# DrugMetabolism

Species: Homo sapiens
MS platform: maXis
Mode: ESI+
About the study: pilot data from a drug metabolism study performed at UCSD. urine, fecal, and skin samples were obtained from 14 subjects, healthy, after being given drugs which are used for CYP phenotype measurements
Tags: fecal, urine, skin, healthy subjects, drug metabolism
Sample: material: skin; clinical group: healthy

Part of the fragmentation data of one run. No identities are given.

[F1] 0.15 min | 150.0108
m/z 105.0298 [10000]  150.0118 [3209]  146.9947 [2641]  104.0034 [2264]  123.9758 [1792]  107.9536 [1698]  128.0132 [1604].

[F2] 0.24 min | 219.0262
m/z 219.0254 [10000]  200.0437 [2773]  209.0500 [1479]  191.0395 [1052]  170.0332 [569]  177.0078 [298]  158.9939 [288]  201.0042 [255]  189.0053 [232]  85.0282 [212]  182.0341 [182]  193.1248 [172]  200.0182 [165]  182.9981 [116]  155.0214 [113]  204.1540 [113]  217.1269 [113]  125.0243 [103].

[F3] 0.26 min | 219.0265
m/z 219.0261 [10000]  200.0414 [6182]  191.0361 [1661]  159.0656 [1201]  170.9985 [1025]  209.0513 [989]  215.0221 [760]  112.9920 [654]  155.0279 [654]  156.0694 [636]  179.0387 [601]  200.0892 [601]  148.0235 [548]  173.0293 [548]  186.0409 [530]  189.1241 [530]  204.0527 [530]  186.1161 [512].

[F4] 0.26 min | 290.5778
m/z 200.0433 [10000]  191.0383 [2152]  209.0483 [1025]  201.0490 [808]  155.0271 [593]  127.0357 [461]  170.0322 [406]  164.0294 [265]  161.0279 [231]  189.0098 [179]  146.0209 [172]  182.0322 [170]  158.9959 [149]  199.0343 [149]  210.0484 [127]  201.0095 [120]  179.0362 [111]  152.0214 [107].

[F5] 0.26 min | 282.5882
m/z 192.0553 [10000]  193.0531 [2856]  183.0485 [2515]  200.0428 [1721]  191.0402 [927]  174.0442 [759]  281.0677 [723]  184.0475 [662]  147.0372 [616]  272.0703 [529]  162.0387 [514]  156.0428 [453]  263.0588 [423]  85.0231 [397]  185.0309 [397]  148.0322 [392]  233.0607 [367]  129.0286 [326].

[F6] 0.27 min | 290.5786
m/z 200.0430 [10000]  191.0388 [2361]  155.0271 [1155]  209.0480 [835]  201.0498 [639]  170.0308 [613]  127.0371 [302]  161.0262 [288]  182.0330 [256]  125.0148 [245]  140.0199 [236]  189.0072 [233]  193.0374 [228]  210.0480 [228]  237.0285 [207]  145.0497 [176]  147.0308 [164]  158.9928 [144].

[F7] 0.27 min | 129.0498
m/z 129.0488 [10000]  84.0383 [5171]  112.0855 [4827]  98.0094 [1138]  98.9717 [931]  105.0178 [931]  81.0285 [897]  84.0767 [862]  113.0167 [828]  113.9951 [828]  96.9964 [793]  74.9706 [724]  111.0333 [552].

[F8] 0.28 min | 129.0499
m/z 129.0512 [10000]  112.0803 [2517]  84.0395 [1786]  88.9468 [1053]  126.0269 [804]  114.0235 [625]  85.0230 [607]  98.9643 [518]  92.0076 [446]  100.9857 [446]  96.0784 [321]  110.0298 [286].

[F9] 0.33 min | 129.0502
m/z 129.0500 [10000]  84.0392 [2788]  112.0859 [1010]  95.9929 [242]  125.0174 [227]  90.9404 [176]  113.9596 [161]  86.0526 [139].

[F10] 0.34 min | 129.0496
m/z 129.0496 [10000]  84.0397 [3838]  126.0408 [113]  89.9643 [79]  93.0165 [76]  102.0098 [69].

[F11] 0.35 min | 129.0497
m/z 129.0497 [10000]  84.0398 [2375]  101.0183 [428]  97.0047 [164]  85.0427 [158]  112.0832 [158]  117.0832 [158]  110.9980 [125].

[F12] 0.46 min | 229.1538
m/z 229.1556 [10000]  204.9675 [1981]  128.9492 [1584]  186.9520 [1399]  98.0985 [979]  208.0634 [862]  187.0019 [839]  205.9628 [839]  211.1036 [816]  184.0622 [792]  225.9951 [792]  146.0171 [769]  128.0216 [723]  163.9377 [723]  149.0587 [676]  185.0662 [652]  188.9804 [652]  190.0581 [652].

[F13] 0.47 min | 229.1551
m/z 229.1542 [10000]  184.0564 [1781]  212.0927 [1027]  163.9406 [1005]  171.0310 [981]  142.0914 [867]  149.0564 [845]  225.0221 [799]  210.1490 [708]  81.0295 [685]  106.0363 [662]  201.1001 [616]  170.1075 [594]  101.0207 [571]  146.9756 [571]  164.9430 [571]  168.0554 [571]  109.0277 [548].

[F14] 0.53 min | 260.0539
m/z 191.0210 [10000]  173.0131 [8096]  142.9464 [7617]  200.0333 [7617]  99.0382 [7383]  260.0553 [6904]  206.0478 [5952]  134.9760 [5713]  213.9566 [5713]  231.0986 [5713]  235.9898 [5239]  145.0449 [5000]  193.0106 [4761]  142.9297 [4285]  148.9734 [4285]  154.9921 [4285]  219.0078 [4285]  129.0505 [4048].

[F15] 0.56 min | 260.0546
m/z 230.9459 [10000]  229.9161 [9443]  212.0315 [8613]  141.9603 [8335]  141.0613 [8057]  156.0018 [8057]  241.1549 [8057]  103.0091 [7778]  195.0043 [7778]  145.0154 [7500]  217.0370 [7500]  245.0435 [7500]  144.9793 [7222]  193.0814 [7222]  215.0899 [7222]  155.0001 [6943]  204.9554 [6943]  97.0263 [6665].

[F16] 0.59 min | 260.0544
m/z 230.0697 [10000]  97.0228 [9352]  177.0078 [8062]  197.0727 [8062]  219.0155 [6772]  213.9772 [6448]  237.0322 [6448]  179.0017 [6128]  231.9154 [6128]  217.0460 [5804]  219.0343 [5804]  234.9854 [5804]  238.8902 [5483]  220.0558 [5159].

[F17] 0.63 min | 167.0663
m/z 120.0768 [10000]  105.0313 [1371]  143.9995 [1305]  143.0353 [1204]  97.0573 [1104]  121.0814 [936]  108.9549 [836]  109.0628 [803]  141.0991 [769]  136.0442 [736]  155.0017 [703]  84.9532 [535].

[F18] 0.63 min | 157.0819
m/z 157.0810 [10000]  126.0046 [1179]  128.9485 [943]  134.0475 [909]  115.0664 [842]  142.9817 [842]  124.9984 [775]  146.0299 [673]  115.9597 [640]  139.0604 [640].

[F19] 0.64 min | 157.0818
m/z 157.0818 [10000]  124.9965 [1641]  106.9892 [1041]  116.0482 [789]  101.0555 [726]  153.9541 [694]  85.0608 [599]  97.0579 [568]  104.9435 [568]  139.0771 [536]  152.9949 [505].

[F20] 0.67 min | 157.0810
m/z 157.0818 [10000]  146.9538 [1215]  124.9986 [1114]  74.9240 [608]  140.0016 [608]  96.0468 [582]  97.0254 [582]  97.0574 [532]  83.0461 [481]  116.9738 [481]  150.9652 [481]  111.0793 [456]  121.0602 [430]  144.9642 [430].

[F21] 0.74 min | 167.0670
m/z 167.0658 [10000]  84.9551 [1138]  152.0385 [1100]  144.0014 [877]  120.0632 [616]  149.0435 [616]  105.0267 [578]  112.0258 [485]  121.9669 [466]  145.0155 [410]  162.0033 [355]  125.9837 [317].

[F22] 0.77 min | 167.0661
m/z 167.0647 [10000]  84.9549 [2079]  125.9804 [1208]  143.9948 [1168]  98.0676 [832]  105.0297 [792]  123.0417 [654]  162.0025 [634]  112.0084 [574]  134.0210 [535]  93.0207 [495]  156.0665 [495]  117.9322 [416]  139.0881 [356]  163.0298 [337].

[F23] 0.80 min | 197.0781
m/z 197.0759 [10000]  190.9606 [1312]  144.9655 [962]  145.0194 [962]  105.0346 [816]  154.9608 [816]  120.9319 [787]  174.0067 [787]  97.0239 [699]  137.0571 [699]  152.1035 [699]  152.0662 [641]  155.0681 [612]  167.0650 [583]  174.9722 [583]  162.9676 [525]  163.9214 [525]  151.0386 [496].

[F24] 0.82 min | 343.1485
m/z 163.0722 [10000]  105.0298 [1770]  164.0732 [1293]  219.8719 [927]  248.0663 [927]  269.0324 [646]  234.0782 [618]  173.0347 [590]  192.0856 [590]  301.0644 [590]  171.1140 [562]  312.0765 [562]  154.9428 [534]  227.0730 [534]  233.0079 [534]  306.2185 [534]  298.9095 [506]  244.9597 [450].

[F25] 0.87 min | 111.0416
m/z 111.0415 [10000]  86.9990 [1109]  98.0041 [1109]  88.0009 [662]  82.0374 [370].

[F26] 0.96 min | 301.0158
m/z 221.0591 [10000]  186.0869 [2551]  223.0556 [1863]  222.0554 [1694]  301.0201 [1493]  185.0814 [1443]  204.0333 [1006]  187.1016 [537]  169.0788 [419]  183.0715 [419]  299.0681 [419]  206.0356 [403]  219.0431 [403]  220.0343 [386]  163.0789 [352]  261.0373 [352]  193.9793 [336]  151.0410 [319].

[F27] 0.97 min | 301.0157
m/z 221.0593 [10000]  186.0893 [2429]  222.0656 [1816]  223.0571 [1705]  301.0146 [1321]  157.0817 [912]  204.0321 [648]  299.1108 [443]  234.9827 [435]  187.0826 [418]  215.0820 [358]  155.0276 [298]  224.0681 [290]  258.8971 [290]  186.1186 [281]  123.0425 [273]  274.9232 [273]  273.9683 [264].

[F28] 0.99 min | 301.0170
m/z 221.0582 [10000]  223.0567 [1522]  222.0632 [1484]  186.0890 [1470]  157.0814 [1349]  301.0143 [1349]  185.0828 [754]  179.1107 [286]  201.0013 [249]  275.0850 [234]  165.0522 [203]  246.0590 [203]  158.0853 [188]  206.0308 [188]  219.0343 [188]  184.0704 [181]  187.0283 [181]  153.0473 [173].

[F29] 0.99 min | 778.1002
m/z 157.0819 [10000]  158.0867 [1370]  644.0092 [1130]  159.0886 [652]  660.9643 [332]  325.0714 [279]  337.0935 [279]  185.0463 [266]  363.0702 [266]  348.8587 [253]  513.9036 [253]  522.6195 [253]  539.9561 [253]  752.9028 [253]  157.0302 [239]  466.9244 [226]  543.9761 [226]  623.0316 [226].

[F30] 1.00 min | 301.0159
m/z 221.0583 [10000]  223.0567 [1829]  185.0820 [1444]  186.0889 [1377]  222.0603 [1362]  157.0814 [632]  301.0152 [512]  187.0920 [489]  219.0588 [309]  158.0835 [286]  181.0783 [263]  171.0263 [211]  186.0614 [211]  204.0363 [203]  174.9003 [196]  169.0554 [188]  221.1116 [188]  283.2625 [188].

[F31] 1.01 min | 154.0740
m/z 154.0739 [10000]  114.0418 [3923]  105.0367 [3247]  134.0587 [3120]  113.9580 [2090]  103.9403 [1254]  95.0194 [1093]  125.0553 [836]  135.0610 [836]  108.9594 [675]  133.0474 [675]  134.9393 [611]  151.0225 [611]  142.0796 [547].

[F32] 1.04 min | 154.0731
m/z 154.0743 [10000]  134.0566 [2296]  114.0410 [2220]  125.0512 [1148]  105.0343 [584]  109.9592 [278]  141.9588 [271]  96.0297 [264]  116.0472 [244]  118.0851 [216]  123.0144 [202]  135.0382 [202]  131.9698 [174]  142.9793 [160]  129.0172 [146]  117.9308 [132]  151.0257 [111].

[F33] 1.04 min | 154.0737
m/z 154.0735 [10000]  114.0409 [2751]  134.0568 [1494]  125.0469 [838]  129.9892 [601]  109.0261 [583]  145.0673 [492]  81.0281 [382]  135.9439 [364]  123.0414 [328].

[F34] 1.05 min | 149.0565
m/z 149.0587 [10000]  105.0286 [1237]  129.9958 [341].

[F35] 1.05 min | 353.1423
m/z 219.0547 [10000]  237.0639 [8901]  307.1407 [3877]  220.0611 [1635]  191.0602 [1073]  173.0488 [805]  296.9903 [732]  209.0663 [707]  289.1025 [707]  193.9714 [659]  218.0727 [659]  252.9738 [634]  276.9847 [634]  238.0710 [610]  171.0291 [585]  186.9972 [561]  283.9941 [536]  315.9856 [536].

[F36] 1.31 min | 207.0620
m/z 207.0651 [10000]  99.0765 [1083]  197.9978 [1053]  153.0242 [1022]  154.9670 [929]  121.0619 [805]  160.9885 [712]  205.0708 [712]  166.0360 [681]  149.0902 [619].

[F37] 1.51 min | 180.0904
m/z 171.0846 [10000]  180.0882 [6240]  143.1023 [1627]  162.0777 [796]  161.0195 [705]  161.0670 [561]  124.9980 [524]  171.0511 [524]  145.0569 [506]  157.9688 [488]  140.9501 [470]  84.9549 [416]  108.0883 [416]  175.0008 [416]  144.0250 [380]  173.0480 [380]  85.0622 [362]  137.0176 [362].

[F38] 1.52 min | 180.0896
m/z 171.0843 [10000]  180.0900 [8540]  144.0580 [470]  145.0704 [458]  162.0802 [347]  139.1092 [334]  107.0799 [309]  172.0826 [309]  175.0273 [309]  81.0657 [297]  155.0331 [285]  157.9716 [285]  109.0379 [272]  143.0966 [247]  131.9303 [235]  148.9641 [235]  173.0449 [210]  120.0814 [198].

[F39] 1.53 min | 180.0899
m/z 171.0842 [10000]  180.0898 [8672]  162.0796 [874]  143.1070 [481]  118.0438 [420]  143.0573 [411]  165.2160 [376]  159.0337 [350]  107.0925 [341]  125.0951 [341]  88.9503 [297]  127.0507 [271]  139.9627 [271]  156.0811 [253]  150.0604 [245]  157.9705 [227]  126.0495 [219]  161.0650 [219].

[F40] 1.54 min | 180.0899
m/z 171.0842 [10000]  180.0898 [5669]  143.1052 [1600]  162.0793 [1262]  125.0926 [1177]  173.0440 [339]  114.9767 [311]  118.0445 [264]  139.9587 [264]  110.9725 [254]  165.1665 [245]  139.0275 [217]  165.9935 [217]  86.0623 [207]  144.1128 [198]  151.0141 [179]  161.0536 [179]  86.9328 [170].

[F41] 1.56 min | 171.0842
m/z 171.0817 [10000]  150.0106 [1345]  111.0821 [1207]  127.0726 [1035]  155.9780 [966]  114.0601 [897]  146.9557 [828]  95.0837 [793]  102.9667 [759]  112.0397 [690]  141.0915 [690]  162.0083 [690]  161.0119 [552].

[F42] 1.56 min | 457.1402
m/z 315.0484 [10000]  297.0394 [9487]  409.5046 [956]  207.0305 [922]  392.7919 [853]  149.0549 [785]  296.8855 [785]  312.9963 [751]  313.0218 [717]  431.2940 [717]  301.0432 [682]  199.0614 [648]  333.0520 [648]  365.0299 [648]  412.9087 [648]  143.1037 [614]  391.2036 [614]  297.1340 [580].

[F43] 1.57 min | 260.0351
m/z 143.1025 [10000]  171.0821 [5654]  180.0851 [4175]  243.0279 [3999]  156.9526 [3391]  178.0722 [2957]  260.0376 [2610]  126.0963 [2347]  177.9459 [2087]  199.0615 [2087]  201.9897 [2087]  220.9692 [2087]  240.9974 [2087]  179.0050 [2000]  235.8895 [2000]  105.9295 [1826]  231.0865 [1826]  219.0342 [1652].

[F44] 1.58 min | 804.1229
m/z 183.0979 [10000]  644.0186 [1198]  184.1001 [1136]  558.2209 [358]  615.0267 [348]  769.0580 [338]  613.0956 [307]  650.0053 [307]  414.9249 [276]  645.0364 [276]  489.8979 [266]  469.9209 [256]  656.6235 [256]  224.1274 [246]  337.1076 [246]  508.8614 [246]  501.0421 [225]  506.9193 [215].

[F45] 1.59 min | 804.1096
m/z 183.0983 [10000]  644.0114 [1781]  184.1013 [1248]  185.1054 [936]  645.0073 [455]  548.9345 [429]  556.9180 [390]  712.2698 [377]  561.8798 [338]  641.9993 [338]  569.8530 [325]  143.1050 [299]  442.9421 [299]  583.0146 [299]  665.9255 [299]  648.0887 [273]  677.4207 [273]  183.1793 [260].

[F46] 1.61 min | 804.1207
m/z 183.0980 [10000]  184.1008 [2095]  644.0145 [1504]  645.0060 [1016]  678.3482 [424]  636.8921 [399]  622.0215 [386]  366.7949 [334]  478.9406 [309]  185.0002 [296]  301.0732 [296]  619.8722 [296]  315.0541 [283]  444.9410 [283]  491.7509 [283]  576.9278 [283]  638.7917 [270]  179.0619 [257].

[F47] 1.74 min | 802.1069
m/z 181.0820 [10000]  183.0974 [3699]  644.0063 [2520]  125.0929 [986]  251.0937 [822]  618.1914 [822]  546.2635 [740]  487.6996 [712]  622.0140 [712]  583.9623 [657]  667.8981 [657]  177.0643 [630]  681.1185 [603]  179.0710 [575]  533.0908 [575]  430.0345 [548]  471.5061 [548]  676.4451 [548].

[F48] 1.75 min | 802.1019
m/z 181.0828 [10000]  183.0991 [2471]  182.0872 [1443]  644.0132 [1094]  645.0204 [597]  705.9806 [597]  527.4011 [580]  641.8282 [564]  270.0475 [431]  552.4977 [415]  527.9186 [381]  696.4318 [381]  706.9847 [381]  705.0637 [365]  709.9355 [365]  181.0508 [348]  636.8907 [348]  652.8181 [348].

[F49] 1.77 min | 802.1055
m/z 181.0819 [10000]  183.0991 [2979]  182.0862 [1893]  643.9810 [1201]  644.0200 [1039]  705.9906 [786]  581.9076 [693]  393.8871 [670]  473.9795 [670]  645.0010 [670]  633.8460 [623]  686.7759 [577]  253.0870 [554]  556.9238 [554]  699.1717 [554]  757.0032 [554]  503.8459 [485]  506.9485 [485].

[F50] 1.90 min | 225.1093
m/z 225.1080 [10000]  184.0340 [1075]  135.0769 [977]  179.0014 [945]  184.9558 [912]  151.1255 [880]  163.1109 [814]  99.0810 [749]  201.0568 [749]  190.9622 [717]  200.9637 [717]  203.0559 [717]  182.9495 [684]  191.1410 [684]  165.0557 [651]  182.0863 [651]  183.0163 [619]  209.1174 [586].

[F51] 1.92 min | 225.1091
m/z 225.1098 [10000]  184.0167 [1093]  151.0422 [994]  136.9157 [894]  182.9803 [861]  172.9533 [729]  144.0426 [695]  191.0123 [695]  182.9457 [662]  189.1284 [662]  106.0284 [629]  167.0710 [596]  209.1534 [596]  203.0148 [563].

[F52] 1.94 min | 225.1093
m/z 225.1060 [10000]  198.1373 [988]  81.0276 [796]  184.9698 [796]  146.9658 [764]  121.0954 [732]  124.9506 [701]  139.0726 [701]  143.9931 [701]  135.0735 [605]  197.0492 [573]  207.0992 [573]  182.9820 [541]  190.9585 [541].

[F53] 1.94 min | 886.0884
m/z 265.0685 [10000]  644.0102 [2825]  265.1441 [1700]  266.0714 [875]  518.8383 [850]  481.0810 [750]  261.1158 [700]  262.1200 [700]  675.3704 [675]  223.0938 [650]  432.8535 [650]  284.8671 [600]  593.5245 [600]  293.0579 [575]  436.3215 [575]  493.0022 [575]  572.5693 [575]  619.4139 [575].

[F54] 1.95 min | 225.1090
m/z 225.1093 [10000]  204.0901 [1088]  184.9709 [986]  200.9697 [986]  108.0808 [919]  133.0474 [919]  150.0880 [884]  193.0496 [884]  105.0308 [850]  163.0352 [782]  208.0327 [782]  209.1571 [748]  166.0207 [646]  200.9957 [646]  198.9547 [578]  180.1000 [544].

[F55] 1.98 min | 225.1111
m/z 225.1087 [10000]  119.0880 [510]  83.0064 [482]  215.0403 [468]  208.9934 [425]  195.0284 [368]  190.9591 [354]  206.0480 [354]  139.0795 [340]  198.0760 [340]  159.9682 [326]  223.0956 [326]  97.0595 [312]  207.8694 [297]  137.0617 [269]  219.0322 [269]  165.0184 [241]  179.0810 [241].

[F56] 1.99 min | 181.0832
m/z 181.0828 [10000]  159.9670 [1648]  141.9562 [1426]  141.9393 [824]  157.0191 [713]  147.0506 [668]  152.9632 [668]  138.0258 [557]  155.0737 [535]  84.9555 [512]  97.9623 [490]  160.0406 [490]  113.9615 [423]  140.9469 [401]  137.0563 [356]  163.0762 [356].

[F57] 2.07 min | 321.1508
m/z 321.1507 [10000]  303.1418 [5151]  304.1382 [709]  299.0292 [436]  238.0797 [354]  180.9919 [286]  291.0508 [286]  199.0834 [273]  145.0216 [259]  319.0457 [259]  281.0927 [245]  99.0414 [232]  270.7357 [232]  272.9515 [232].

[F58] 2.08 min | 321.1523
m/z 321.1526 [10000]  303.1408 [5337]  304.1372 [538]  291.0865 [461]  257.0634 [385]  219.0848 [356]  288.0808 [308]  123.0416 [279]  183.0791 [269]  155.0644 [260]  244.0795 [260]  283.0452 [250]  107.0810 [240]  219.0315 [231]  223.0611 [231]  186.1040 [221]  226.0785 [221]  304.1885 [221].

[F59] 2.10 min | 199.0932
m/z 199.0943 [10000]  128.9438 [1349]  99.0407 [1180]  183.1585 [1036]  181.0809 [1012]  158.9829 [819]  181.0988 [795]  159.9553 [626]  183.1041 [578]  149.0107 [554]  151.9619 [506]  138.9479 [482]  180.0352 [482]  176.9857 [458]  105.0252 [434]  170.9079 [434].

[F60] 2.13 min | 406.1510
m/z 303.0840 [10000]  151.0345 [2654]  104.0683 [2478]  304.0857 [2449]  233.0742 [1428]  179.0342 [1166]  264.9998 [1108]  261.0730 [1078]  139.0399 [1050]  275.0533 [1050]  147.0425 [1021]  257.0801 [991]  341.1103 [933]  286.0179 [904]  246.9863 [729]  267.1326 [729]  235.1229 [699]  243.0469 [699].
